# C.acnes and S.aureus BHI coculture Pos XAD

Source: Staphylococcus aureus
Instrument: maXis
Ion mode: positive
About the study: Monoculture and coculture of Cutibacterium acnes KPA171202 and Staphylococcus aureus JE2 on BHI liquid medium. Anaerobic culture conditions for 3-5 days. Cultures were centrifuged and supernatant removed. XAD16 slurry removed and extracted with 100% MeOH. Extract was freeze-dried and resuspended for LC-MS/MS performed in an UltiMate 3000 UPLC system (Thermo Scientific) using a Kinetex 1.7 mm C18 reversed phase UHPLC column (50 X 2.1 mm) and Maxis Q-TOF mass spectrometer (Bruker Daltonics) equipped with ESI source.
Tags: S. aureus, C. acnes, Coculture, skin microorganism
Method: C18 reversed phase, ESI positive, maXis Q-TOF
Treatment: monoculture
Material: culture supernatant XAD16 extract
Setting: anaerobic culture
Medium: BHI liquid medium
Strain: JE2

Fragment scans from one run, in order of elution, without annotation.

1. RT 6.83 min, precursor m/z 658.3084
strong (above 30% of base peak):
245.1120
medium (5-30%):
133.0851; 177.1113; 246.1148; 267.1324
weak (below 5%):
103.0746; 147.1008; 148.0579; 151.0885; 170.0617; 173.1171; 175.0959; 183.1477; 191.1257; 197.1317; 199.0981; 211.1429; 217.1349; 227.1048; 229.1524; 239.1443; 244.1261; 247.1163; 268.1354; 283.1714; 303.1772; 331.1709; 414.1977

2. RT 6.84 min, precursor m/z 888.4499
strong (above 30% of base peak):
229.1543; 383.2265
medium (5-30%):
155.0828; 230.1120; 230.1568; 244.1275; 286.1753; 337.2258; 344.1794; 359.1587; 360.1636; 384.2312; 506.2278
weak (below 5%):
133.0866; 177.1090; 183.1488; 211.1437; 215.1367; 217.1333; 227.0978; 245.1109; 274.0942; 345.1885; 365.2086; 383.1716; 385.2297; 507.2305; 530.2961

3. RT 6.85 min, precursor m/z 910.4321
strong (above 30% of base peak):
910.4341
medium (5-30%):
133.0855; 155.0839; 177.1115; 183.1475; 229.1566; 230.1139; 244.1286; 245.1146; 261.1310; 326.1957; 383.2263; 384.2306; 428.2065; 797.3461; 798.3611; 908.4561
weak (below 5%):
147.1030; 213.0861; 228.1331; 230.1552; 300.1178; 316.1899; 345.1815; 360.1534; 385.2293; 583.3159; 908.4261

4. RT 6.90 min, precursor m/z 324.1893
strong (above 30% of base peak):
179.1172; 207.1128
medium (5-30%):
130.0483; 137.0715; 146.0615; 150.0801; 151.0808; 151.1237; 167.1155; 178.0737; 180.1188; 208.1145; 244.1312; 324.1901
weak (below 5%):
123.0857; 137.1072; 147.0764; 152.0964; 152.1242; 164.0947; 165.0635; 165.0998; 169.1328; 183.1466; 240.1402; 278.1399; 278.1806; 295.1663

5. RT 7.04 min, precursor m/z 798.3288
strong (above 30% of base peak):
459.1843; 798.3297
medium (5-30%):
133.0857; 177.1113; 191.1264; 203.1002; 229.1532; 244.1316; 372.1527; 460.1886; 574.2100
weak (below 5%):
116.0707; 129.0920; 147.1024; 221.1381; 230.1212; 245.1149; 290.1466; 362.1275; 397.1857; 411.1809; 441.1708; 454.1895; 461.1855; 528.2042; 556.1956; 575.2228; 711.2932

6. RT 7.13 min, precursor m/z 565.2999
strong (above 30% of base peak):
133.0854; 177.1118; 193.0964; 221.0905; 226.1187; 230.1128
medium (5-30%):
101.0600; 129.0899; 147.1003; 175.0942; 191.1274; 194.0991; 198.1295; 213.0877; 221.1384; 222.0943; 227.1217; 231.1160; 235.1525; 243.1333; 318.1404; 339.2017; 421.2481; 446.2023; 447.2029; 468.2439; 469.2492; 559.2867

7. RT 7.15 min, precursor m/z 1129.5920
strong (above 30% of base peak):
446.2000; 559.2870; 688.3293; 689.3318; 801.4161; 802.4204; 900.4836
medium (5-30%):
221.0917; 226.1142; 229.1533; 230.1131; 245.1096; 329.1815; 335.1653; 344.1772; 356.2175; 440.2461; 447.2041; 455.2854; 468.2441; 469.2455; 560.2917; 583.3212; 680.3963; 690.3336; 803.4293; 901.4820; 902.4952

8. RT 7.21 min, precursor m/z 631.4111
strong (above 30% of base peak):
133.0843; 147.1005; 177.1124; 191.1258; 229.1531
medium (5-30%):
101.0588; 102.0681; 103.0744; 129.0916; 131.0869; 134.0886; 153.1007; 173.1147; 178.1129; 182.1212; 197.1277; 205.1421; 221.1371; 230.1113; 235.1528; 244.1303; 245.1201; 249.1702; 351.1921; 357.1771; 377.2099; 537.3357; 611.3486

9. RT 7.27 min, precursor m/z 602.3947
strong (above 30% of base peak):
133.0865; 147.1000; 177.1123; 191.1267; 230.1113; 235.1529
medium (5-30%):
103.0712; 109.0746; 120.0808; 131.0879; 173.1139; 178.1137; 183.1472; 195.1186; 199.0975; 205.1422; 215.1352; 221.1356; 229.1535; 244.1257; 279.1787; 337.2227; 365.1839; 365.2160; 372.1603; 399.2066; 479.2846; 537.3317

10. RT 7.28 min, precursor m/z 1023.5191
strong (above 30% of base peak):
1023.5178
medium (5-30%):
245.1170; 383.2308; 384.2309; 583.3164
weak (below 5%):
211.1408; 215.1314; 229.1525; 230.1156; 230.1618; 244.1273; 261.1227; 286.1717; 326.1984; 344.1803; 360.1919; 373.1663; 405.2120; 440.2533; 473.2440; 627.3550; 628.3442; 649.3350; 813.3847; 827.4242; 828.4380; 910.4415; 911.4407

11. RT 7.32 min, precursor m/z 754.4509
strong (above 30% of base peak):
244.1285; 287.2122; 315.2052
medium (5-30%):
133.0841; 169.1328; 174.1253; 177.1100; 188.1405; 229.1544; 245.1273; 316.2089; 412.2584; 440.2497; 473.2751; 474.2736; 511.3296
weak (below 5%):
147.0757; 182.1177; 183.1499; 197.1275; 211.1421; 253.1879; 281.1874; 288.2183; 376.2210; 413.2697; 441.2563; 512.3238

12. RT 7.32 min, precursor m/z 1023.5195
strong (above 30% of base peak):
245.1118; 1023.5195
medium (5-30%):
126.0520; 191.1272; 203.1109; 211.1439; 215.1313; 229.1535; 230.1183; 244.1308; 261.1206; 284.1205; 341.1774; 344.1893; 355.1605; 383.2292; 384.2298; 399.1994; 583.3262; 627.3291; 827.4177; 828.4214; 911.4178
weak (below 5%):
227.0981; 326.2014; 545.2278; 584.3362; 653.4114

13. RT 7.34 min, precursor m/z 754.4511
strong (above 30% of base peak):
244.1295; 315.2051; 473.2749
medium (5-30%):
133.0827; 147.0774; 147.1017; 154.1207; 169.1339; 174.1263; 177.1099; 182.1162; 188.1416; 211.1434; 229.1523; 245.1265; 281.1893; 287.2105; 288.2098; 316.2057; 342.1816; 360.1898; 376.2204; 412.2607; 413.2608; 440.2496; 441.2544; 474.2793; 511.3247

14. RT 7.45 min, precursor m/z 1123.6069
strong (above 30% of base peak):
295.1642; 344.1814; 392.2166; 472.2357; 511.2914; 539.2840; 540.2887; 583.3250; 652.3707; 653.3724
medium (5-30%):
227.1005; 247.1256; 296.1699; 314.1820; 342.1775; 345.1824; 393.2226; 454.2330; 455.2609; 473.2428; 512.2953; 584.3242; 585.3274; 654.3781; 669.4037; 780.4286; 781.4348; 926.4957

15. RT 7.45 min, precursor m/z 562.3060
strong (above 30% of base peak):
133.0842; 170.1182; 199.1058; 217.1323; 227.1008; 229.1185; 245.1269; 295.1651; 342.1792; 344.1824; 345.1822; 358.2129; 392.2176; 455.2671; 472.2914; 486.2694
medium (5-30%):
177.1118; 229.1544; 233.1667; 247.1240; 296.1703; 314.1865; 326.1687; 375.2333; 427.2742; 456.2668; 511.2872; 539.2881

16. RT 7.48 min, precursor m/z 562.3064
strong (above 30% of base peak):
147.1005; 170.1146; 199.1076; 217.1327; 227.1026; 229.1158; 245.1278; 295.1649; 296.1683; 326.1697; 342.1794; 344.1806; 358.2083; 392.2139; 455.2659; 486.2693
medium (5-30%):
120.0796; 133.0847; 209.0896; 229.1554; 246.1284; 388.1913; 393.2151; 454.2332; 456.2701; 472.2903; 511.3006; 539.2829

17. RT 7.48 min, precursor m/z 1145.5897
strong (above 30% of base peak):
1145.5918
medium (5-30%):
244.1282; 245.1203; 295.1591; 314.1817; 344.1797; 472.2311; 511.2810; 539.2881; 540.2872; 583.3243; 584.3284; 652.3710; 653.3775; 781.4276; 827.4229
weak (below 5%):
229.1534; 230.1223; 230.1551; 263.1389; 326.1655; 342.1802; 345.1888; 392.2123; 456.2762; 654.3716; 780.4401; 927.4841

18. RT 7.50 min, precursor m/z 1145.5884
strong (above 30% of base peak):
1145.5892
medium (5-30%):
211.1434; 215.1374; 229.1551; 244.1242; 344.1787; 345.1788; 360.1929; 383.2259; 439.2866; 454.2303; 472.2348; 511.2874; 539.2830; 540.2924; 583.3218; 594.3226; 652.3730; 653.3744; 780.4280
weak (below 5%):
326.2019; 327.2050; 373.1740; 528.3109; 584.3302; 585.3273; 781.4340; 800.3787

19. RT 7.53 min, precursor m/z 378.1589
strong (above 30% of base peak):
130.0649; 347.1398
medium (5-30%):
346.1314; 348.1435
weak (below 5%):
97.0769; 118.0869; 120.0785; 131.0685; 137.0695; 159.0864; 169.0830; 175.0449; 176.0686; 176.1350; 187.0873; 188.0392; 191.0882; 218.0989; 245.1051; 246.1073; 247.0524; 247.0859; 257.1427; 319.1785; 335.1326; 345.1263; 349.1484; 363.1266

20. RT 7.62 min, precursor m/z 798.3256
strong (above 30% of base peak):
798.3320
medium (5-30%):
203.1012; 229.1131; 229.1547; 244.1294; 335.1469; 363.1465; 411.1807; 412.1868; 437.1887; 438.1963; 459.1817; 460.1864; 473.2808; 574.2177; 575.2202; 711.2988
weak (below 5%):
136.0783; 169.0711; 183.1487; 211.1462; 227.1079; 230.1126; 360.1900; 372.1565; 376.2260; 474.2770; 528.2116

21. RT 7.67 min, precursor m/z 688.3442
strong (above 30% of base peak):
183.1482; 211.1443; 268.0708; 335.1494; 363.1432
medium (5-30%):
116.0682; 133.0863; 184.1525; 212.1477; 229.1523; 244.1234; 269.0714; 326.2048; 336.1537; 364.1498; 460.1918; 579.2744
weak (below 5%):
147.1034; 177.1119; 217.0788; 230.1152; 230.1587; 245.1108; 267.0859; 295.1632; 327.2150; 382.1631; 473.2643

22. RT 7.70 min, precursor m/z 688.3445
strong (above 30% of base peak):
183.1476; 211.1429; 268.0711; 335.1483; 363.1442
medium (5-30%):
116.0711; 133.0846; 184.1502; 212.1434; 227.0980; 229.1554; 244.1263; 245.1271; 326.2061; 336.1514; 364.1479; 432.1919; 460.1908; 579.2842
weak (below 5%):
120.0791; 199.1095; 216.0993; 217.1322; 230.1139; 231.1186; 295.1617; 327.2060; 473.2683

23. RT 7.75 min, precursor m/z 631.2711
strong (above 30% of base peak):
229.0964
medium (5-30%):
183.0915; 183.1500; 184.0744; 188.0705; 223.0728; 229.1554; 230.0987; 231.1172; 231.1481; 241.0819; 255.1454; 258.1096; 259.1432; 276.1214; 328.1646
weak (below 5%):
101.0587; 130.0494; 133.0852; 147.0723; 213.0941; 231.0939; 240.0950; 245.1095; 257.0894; 283.1424; 349.1903; 356.1603

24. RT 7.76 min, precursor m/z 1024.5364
strong (above 30% of base peak):
245.1127; 295.1640; 392.2166; 539.2877; 583.3279; 652.3683; 653.3747
medium (5-30%):
148.0598; 244.1271; 246.1133; 296.1668; 314.1864; 344.1791; 355.1593; 356.1469; 373.1725; 393.2190; 455.2634; 486.2597; 511.2896; 540.2881; 584.3283; 654.3723; 669.4077; 780.4301; 781.4309; 827.4354; 828.4290

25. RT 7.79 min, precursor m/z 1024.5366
strong (above 30% of base peak):
245.1134; 295.1624; 392.2168; 511.2889; 539.2846; 540.2894; 583.3223; 652.3710
medium (5-30%):
148.0627; 246.1143; 296.1682; 314.1831; 342.1788; 355.1611; 356.1484; 373.1729; 393.2182; 455.2604; 469.2245; 472.2925; 486.2663; 512.2903; 541.2944; 584.3264; 653.3723; 780.4318; 781.4204; 827.4285

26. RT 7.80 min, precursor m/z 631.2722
strong (above 30% of base peak):
229.0967; 258.1083
medium (5-30%):
130.0477; 133.0871; 159.0920; 183.0882; 183.1456; 184.0755; 188.0728; 229.1564; 230.0981; 231.1097; 241.0781; 259.1095; 276.1196; 282.1506; 299.1449
weak (below 5%):
116.0708; 130.0640; 185.0792; 185.1104; 194.0634; 201.1005; 222.1359; 240.0976; 244.1285; 255.1426; 357.1765

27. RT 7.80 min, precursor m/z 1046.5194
strong (above 30% of base peak):
1046.5219
medium (5-30%):
229.1531; 245.1123; 652.3753
weak (below 5%):
187.1076; 212.1006; 215.1416; 227.0988; 230.1038; 230.1577; 244.1249; 246.1146; 274.0872; 295.1668; 342.1773; 344.1700; 383.2296; 393.2181; 439.2878; 455.2638; 539.2952; 540.2847; 584.3271; 589.3174; 653.3639; 654.3829; 671.3275; 827.4421

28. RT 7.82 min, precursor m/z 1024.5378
strong (above 30% of base peak):
245.1132; 295.1655; 392.2177; 539.2861; 583.3226; 652.3721
medium (5-30%):
148.0618; 209.0909; 246.1169; 296.1665; 314.1836; 342.1788; 355.1622; 356.1458; 373.1733; 393.2234; 455.2638; 486.2678; 511.2927; 512.2945; 540.2876; 541.2902; 584.3308; 624.3785; 653.3708; 780.4279; 781.4326; 827.4251

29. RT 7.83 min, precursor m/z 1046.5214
strong (above 30% of base peak):
1046.5179
medium (5-30%):
229.1544; 245.1122; 539.2840; 540.2908
weak (below 5%):
148.0596; 199.1107; 211.1412; 228.1319; 230.1099; 246.1193; 247.1163; 295.1660; 297.1692; 326.2082; 344.1804; 355.1519; 373.1703; 392.2167; 440.2567; 512.2955; 583.3159; 584.3301; 652.3719; 653.3830; 780.4239; 781.4391; 918.4898

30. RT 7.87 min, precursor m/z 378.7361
strong (above 30% of base peak):
176.1417
medium (5-30%):
130.0493; 147.0775; 169.1340; 170.1378; 177.1424; 227.1028; 244.1271; 289.2256; 317.2180
weak (below 5%):
95.0876; 102.0554; 108.0933; 115.0897; 120.0790; 122.0831; 130.0715; 148.0793; 167.1230; 179.1192; 183.1425; 193.1023; 197.1272; 211.1441; 212.1306; 318.2274; 376.1671; 377.2354

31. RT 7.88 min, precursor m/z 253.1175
strong (above 30% of base peak):
112.0402; 140.0333; 207.1101
medium (5-30%):
121.0428; 122.0251; 151.0516; 189.0994; 208.1154; 209.1484
weak (below 5%):
96.0857; 113.0046; 134.0915; 135.1148; 139.0484; 141.0391; 162.0973; 190.0680; 206.0927; 224.0916; 239.1576; 251.1696

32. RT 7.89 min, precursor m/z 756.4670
strong (above 30% of base peak):
176.1431; 244.1284
medium (5-30%):
147.0751; 169.1342; 183.1493; 197.1278; 211.1400; 227.0978; 229.1529; 245.1318; 317.2224; 318.2226; 414.2728; 440.2458
weak (below 5%):
116.0716; 120.0856; 130.0465; 136.0719; 171.0763; 177.1442; 187.1086; 215.1361; 288.1141; 289.2249; 294.1339; 320.1024; 344.1800; 433.1827

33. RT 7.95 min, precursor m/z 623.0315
strong (above 30% of base peak):
477.9903; 540.0037; 623.0310
medium (5-30%):
229.1578; 245.9385; 248.9724; 268.9850; 287.9463; 289.9395; 290.9257; 331.9533; 351.9607; 353.9472; 371.9567; 373.9586; 393.9696; 395.9631; 413.9748; 415.9734; 455.9867; 457.9856; 475.9907; 541.0082; 558.0146; 559.0177
weak (below 5%):
147.0747; 267.9401; 329.9574

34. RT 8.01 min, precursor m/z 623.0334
strong (above 30% of base peak):
477.9917; 540.0049; 558.0137; 623.0299
medium (5-30%):
125.9935; 229.1528; 285.9509; 287.9477; 331.9531; 351.9582; 371.9685; 393.9666; 413.9766; 415.9757; 455.9864; 475.9898; 478.9847; 541.0063
weak (below 5%):
174.1275; 269.9362; 274.9277; 289.9487; 290.9323; 329.9619; 391.9746; 395.9641; 542.0150; 559.0250

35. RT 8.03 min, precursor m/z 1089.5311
strong (above 30% of base peak):
233.1289; 261.1213; 376.1875; 454.1902; 601.2576; 602.2700; 714.3394
medium (5-30%):
229.1527; 230.1073; 230.1599; 244.1255; 245.1148; 261.0515; 344.1711; 377.1921; 399.2063; 440.2403; 455.1952; 489.2633; 490.2702; 538.2279; 555.2609; 556.2407; 573.2661; 647.2571; 686.3335; 696.2339; 715.3447

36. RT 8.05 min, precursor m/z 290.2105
strong (above 30% of base peak):
178.0851; 234.1462
medium (5-30%):
110.0722; 179.0875
weak (below 5%):
106.0655; 117.0417; 118.0732; 120.0842; 128.0608; 130.0655; 132.0480; 136.0806; 136.1163; 158.0535; 163.1173; 178.1331; 179.1359; 201.0988; 223.1534; 228.0970; 230.0983; 235.1309; 235.1592; 247.0980; 247.1430; 251.1454; 270.1124; 290.2116

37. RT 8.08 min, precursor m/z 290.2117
strong (above 30% of base peak):
178.0859; 234.1508; 249.1832
medium (5-30%):
110.0720; 130.0657; 137.0869; 151.1125; 158.0609; 161.0949; 178.1373; 179.0899; 199.0854; 213.0502; 223.1590; 233.1505; 250.1863; 251.1544
weak (below 5%):
116.0688; 117.0675; 132.0411; 173.1355; 203.1021; 208.0934; 214.1226; 217.1556; 242.1480; 268.1251

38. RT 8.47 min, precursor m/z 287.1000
strong (above 30% of base peak):
120.0802; 241.0980
medium (5-30%):
110.0700; 112.0398; 121.0828; 140.0329; 178.1280; 217.1938; 223.0912; 223.1560
weak (below 5%):
103.0420; 106.0460; 116.0678; 137.1302; 160.0227; 166.0887; 216.1029; 224.0886; 225.1626; 228.1378; 228.2416; 243.1045; 271.1346

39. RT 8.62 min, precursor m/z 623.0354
strong (above 30% of base peak):
477.9879; 540.0075; 623.0314
medium (5-30%):
125.9907; 183.1510; 186.1227; 229.1533; 287.9420; 289.9438; 292.9264; 312.9239; 321.2386; 322.0988; 329.9633; 331.9550; 353.9725; 391.9762; 393.9707; 395.9643; 413.9726; 415.9699; 455.9856; 457.9825; 462.2085; 475.9932; 478.9992; 541.0062; 558.0173

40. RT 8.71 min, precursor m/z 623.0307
strong (above 30% of base peak):
477.9911; 540.0032; 623.0317
medium (5-30%):
217.1293; 229.1537; 245.9445; 269.9410; 289.9415; 331.9550; 332.9318; 349.9545; 351.9654; 352.9450; 373.9578; 393.9678; 395.9702; 413.9743; 415.9696; 455.9836; 475.9944; 478.9625; 478.9972; 541.0165; 558.0134; 559.0375
weak (below 5%):
245.1196; 411.9760; 416.9550

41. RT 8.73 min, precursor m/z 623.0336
strong (above 30% of base peak):
477.9888; 540.0081; 623.0306
medium (5-30%):
130.0638; 191.9636; 204.9693; 229.1545; 248.9130; 269.9401; 287.9433; 289.9409; 311.9524; 331.9595; 351.9570; 353.9534; 391.9801; 393.9722; 395.9592; 413.9795; 415.9686; 416.9652; 455.9815; 457.9954; 475.9898; 478.9820; 541.0081; 558.0125; 559.0394

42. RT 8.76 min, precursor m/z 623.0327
strong (above 30% of base peak):
393.9688; 475.9896; 477.9880; 540.0056; 558.0153; 623.0334
medium (5-30%):
120.0816; 140.0696; 191.9599; 211.1030; 211.1422; 232.9799; 269.9348; 287.9459; 289.9435; 290.9192; 331.9516; 333.9466; 336.9478; 352.9470; 353.9548; 396.9724; 413.9774; 415.9742; 455.9833; 541.0218; 621.2772
weak (below 5%):
335.2377

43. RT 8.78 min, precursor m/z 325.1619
strong (above 30% of base peak):
171.0134
medium (5-30%):
137.0080; 153.0041; 155.0189; 156.9954; 172.0087; 181.0722; 185.0683; 221.1015; 237.0986
weak (below 5%):
115.0342; 121.0117; 144.0769; 167.1186; 173.0216; 179.0775; 196.0667; 196.1149; 197.1290; 203.0924; 205.0157; 219.0754; 222.1015; 223.1042; 225.1224; 241.1357; 281.1534; 303.1823

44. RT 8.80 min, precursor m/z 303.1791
strong (above 30% of base peak):
171.0131
medium (5-30%):
121.0145; 137.0091; 153.0028; 155.0177; 156.0155; 156.9995; 172.0161; 173.0072; 221.1017; 237.0957
weak (below 5%):
97.0683; 104.0540; 110.0758; 139.0218; 176.0897; 181.0738; 194.0283; 198.9991; 199.1066; 203.0942; 210.0432; 213.1000; 222.1001; 238.1022; 275.1289

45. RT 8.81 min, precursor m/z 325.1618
strong (above 30% of base peak):
171.0142; 185.0700; 213.0636; 280.1417
medium (5-30%):
121.0122; 130.0648; 132.0091; 141.0173; 141.0918; 155.0184; 165.0558; 167.0637; 168.0741; 172.0154; 173.0122; 186.0719; 189.0321; 206.0943; 214.0669; 221.1027; 224.0883; 237.0927; 238.1212; 264.1226; 281.1465; 291.1786; 322.2516
weak (below 5%):
263.2002

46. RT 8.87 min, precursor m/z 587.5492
strong (above 30% of base peak):
587.5501
medium (5-30%):
108.0495; 109.1015; 116.0670; 130.0689; 155.1773; 183.0906; 197.1628; 198.0899; 208.1570; 219.1445; 225.0770; 229.1462; 247.0325; 259.1533; 279.1344; 281.1211; 290.1395; 296.0526; 325.1615; 332.1637; 337.2209; 338.0822; 340.1107; 356.1782; 384.1470; 469.1546; 584.1816

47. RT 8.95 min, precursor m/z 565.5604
strong (above 30% of base peak):
245.1109; 281.2946; 282.2761; 299.3039; 310.3104; 327.3351
medium (5-30%):
130.0667; 133.0862; 139.0733; 170.0788; 176.0667; 176.1411; 177.1459; 246.1139; 261.2214; 279.2148; 283.2856; 300.3064; 309.3225; 311.3090; 328.3348; 329.3339; 342.1773; 353.1194; 354.2314; 355.2663; 372.1582; 455.2575

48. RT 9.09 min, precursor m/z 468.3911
strong (above 30% of base peak):
133.0844; 177.1108; 283.1747
medium (5-30%):
195.1200; 227.0685; 239.1486; 284.1789
weak (below 5%):
136.0608; 152.0977; 167.0858; 175.0872; 175.1445; 183.0136; 184.1138; 336.1479; 360.1783; 381.2025; 386.1084; 420.1869

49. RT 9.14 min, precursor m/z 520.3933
strong (above 30% of base peak):
517.3702; 518.3733
medium (5-30%):
117.0908; 175.1307
weak (below 5%):
107.0879; 115.0744; 132.9845; 136.0680; 161.1513; 184.0768; 201.1229; 229.1533; 230.1133; 233.1725; 243.0871; 245.0951; 257.0667; 276.0058; 313.2008; 333.1905; 343.2242; 447.2991; 464.2787; 475.2053; 486.2627; 487.2618; 504.2567; 517.2479

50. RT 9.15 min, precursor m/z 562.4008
strong (above 30% of base peak):
282.2749; 310.3059; 562.3990
medium (5-30%):
176.1419; 299.3049; 386.2921; 559.5175; 560.5207
weak (below 5%):
138.0901; 155.0656; 162.0928; 188.0653; 229.1549; 245.1209; 259.1119; 261.1442; 262.0810; 269.0668; 281.2920; 299.1394; 305.1368; 311.3059; 327.3287; 329.1927; 393.2094; 402.2272; 519.2572; 547.1256

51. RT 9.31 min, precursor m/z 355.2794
strong (above 30% of base peak):
355.2809
medium (5-30%):
101.0427; 126.0861; 129.0760; 133.0659; 137.0940; 140.0334; 148.0734; 169.0342; 191.0664; 195.1187; 201.0674; 209.0913; 211.1440; 224.2414; 230.1347; 244.0678; 247.1022; 269.1388; 278.1587; 294.1878; 312.2039; 333.2845; 351.2845; 353.1096; 353.2276; 353.2784
